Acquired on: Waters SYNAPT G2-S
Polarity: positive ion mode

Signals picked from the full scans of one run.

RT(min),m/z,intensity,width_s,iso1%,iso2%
11.91,562.3431,4.9e3,16,-,-
11.91,621.2974,3.5e3,51,-,-
11.91,451.2815,3.3e3,37,-,-
11.97,359.2176,1.0e4,17,-,-
11.97,333.2035,9.3e3,17,-,-
11.97,653.3258,8.5e3,34,-,-
11.97,279.1223,8.5e3,17,-,-
11.97,221.0805,7.8e3,34,-,-
11.97,407.2937,6.8e3,17,-,-
11.97,315.1941,4.9e3,21,-,-
11.97,460.2495,4.3e3,30,-,-
11.97,123.1169,3.6e3,47,-,-
11.97,563.2950,3.0e3,39,-,-
11.97,509.3077,2.6e3,35,-,-
12.03,510.3160,9.9e3,34,-,-
12.03,514.2872,9.0e3,25,-,-
12.03,213.1632,8.4e3,25,-,-
12.03,279.2305,7.9e3,16,-,-
12.03,253.9958,6.5e3,34,-,-
12.03,133.0645,6.2e3,39,-,-
12.03,196.9747,4.3e3,39,-,-
12.03,325.2153,4.2e3,42,-,-
12.03,117.0701,3.5e3,51,-,-
12.03,207.1371,3.4e3,30,-,-
12.03,309.2194,3.2e3,26,-,-
12.03,496.3375,3.0e3,39,-,-
12.03,115.0545,2.8e3,37,-,-
12.03,226.9850,2.5e3,34,-,-
12.12,327.2307,9.7e3,21,-,-
12.12,315.0522,8.0e3,39,28,-
12.12,548.2925,7.1e3,42,41,-
12.12,645.2955,6.4e3,47,-,-
12.12,383.2179,5.8e3,39,-,-
12.12,194.9592,5.7e3,39,-,-
12.12,582.3122,4.6e3,56,-,-
12.12,569.3067,3.9e3,39,-,-
12.12,361.1990,3.7e3,17,-,-
12.12,343.2243,3.7e3,30,-,-
12.12,820.5157,3.4e3,21,-,-
12.12,273.0053,2.8e3,39,-,-
